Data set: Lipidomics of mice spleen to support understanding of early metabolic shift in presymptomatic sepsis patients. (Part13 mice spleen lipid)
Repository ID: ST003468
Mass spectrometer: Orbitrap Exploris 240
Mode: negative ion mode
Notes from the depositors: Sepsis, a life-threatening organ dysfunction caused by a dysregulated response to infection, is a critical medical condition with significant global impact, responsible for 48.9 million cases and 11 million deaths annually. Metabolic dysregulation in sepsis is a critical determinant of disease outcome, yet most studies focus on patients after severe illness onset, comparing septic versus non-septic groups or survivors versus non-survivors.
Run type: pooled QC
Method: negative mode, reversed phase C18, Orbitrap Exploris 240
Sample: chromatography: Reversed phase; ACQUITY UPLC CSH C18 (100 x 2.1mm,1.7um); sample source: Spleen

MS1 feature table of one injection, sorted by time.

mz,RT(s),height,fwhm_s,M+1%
695.129,282,6.9e5,3,54
920.030,282,4.4e5,4,54
883.056,282,2.0e6,27,-
903.116,282,1.4e6,3,78
891.084,282,3.1e5,3,-
743.138,283,2.2e6,4,70
671.097,283,1.8e6,4,57
580.071,283,9.3e5,4,-
792.142,283,4.1e5,3,-
732.067,284,2.4e6,4,-
733.065,284,2.2e6,4,45
885.054,284,2.2e6,25,-
887.052,284,8.9e5,25,-
837.175,284,7.1e5,8,-
849.083,284,6.6e5,10,-
857.116,285,1.6e6,7,-
821.115,285,1.2e6,5,64
823.185,285,9.2e5,10,-
897.082,285,7.4e5,13,-
901.081,286,1.7e6,5,45
909.078,286,1.6e6,5,-
905.078,286,1.4e6,5,-
931.075,286,1.2e6,5,72
227.022,286,1.0e6,5,-
929.076,286,1.0e6,7,-
928.075,286,8.6e5,7,-
201.052,286,8.4e5,5,-
927.075,286,8.0e5,5,-
201.302,286,7.6e5,7,-
871.183,286,7.3e5,7,-
201.071,286,6.5e5,7,-
201.047,286,6.4e5,5,-
828.196,286,2.5e6,6,-
203.074,286,1.9e6,5,-
805.294,286,1.8e6,6,-
243.053,286,1.8e6,5,-
581.140,286,1.7e6,6,59
507.121,286,1.2e6,7,-
923.140,286,1.0e6,5,54
930.077,286,9.7e5,6,-
847.086,286,9.4e5,9,66
505.123,286,8.9e5,6,-
847.206,286,8.2e5,6,-
200.802,286,7.5e5,6,-
317.072,286,6.2e5,7,-
783.189,287,1.2e6,5,61
900.082,287,1.1e6,6,-
859.115,287,1.0e6,9,71
953.122,287,9.8e5,7,71
839.174,287,9.6e5,6,64
838.177,287,9.1e5,6,-
899.081,287,7.2e5,7,-
910.077,288,9.7e5,5,90
670.121,288,6.5e5,5,-
761.151,288,5.3e5,3,-
872.186,288,3.9e5,3,-
654.302,289,1.4e6,4,-
759.152,289,7.3e5,3,-
713.147,289,6.7e5,3,-
580.071,289,6.3e5,4,-
714.146,289,5.1e5,5,-
373.045,290,4.0e5,3,-
877.159,290,2.0e6,13,34
716.125,290,4.0e5,6,-
902.115,291,1.9e6,7,66
893.155,291,1.8e6,5,86
819.517,291,1.5e6,6,51
939.161,291,6.7e5,5,73
747.116,291,4.4e5,2,-
595.101,291,3.7e5,4,-
945.065,291,2.6e5,5,-
886.052,292,1.8e6,26,-
299.026,292,3.2e5,11,-
732.066,292,2.9e5,5,-
882.055,292,2.6e6,25,-
695.129,292,5.5e5,4,53
942.068,292,4.4e5,5,-
787.147,295,7.0e5,5,-
955.094,295,3.1e5,4,-
857.131,295,1.9e6,7,63
926.036,295,1.8e6,6,70
581.049,295,1.6e6,5,48
653.087,295,1.5e6,5,-
717.105,295,1.2e6,5,67
934.067,295,1.1e6,6,70
871.007,295,1.0e6,6,59
654.088,295,1.0e6,5,56
905.979,295,8.4e5,6,-
791.047,295,6.4e5,4,-
870.011,295,6.4e5,6,-
791.239,295,6.2e5,5,-
889.068,295,5.3e5,3,-
599.060,295,4.4e5,5,41
655.159,295,4.4e5,18,-
919.167,295,4.3e5,6,71
974.019,295,3.7e5,5,-
201.071,295,3.3e5,5,-
949.118,295,2.9e5,5,-
906.065,295,2.8e5,10,-
803.118,295,2.7e5,4,-
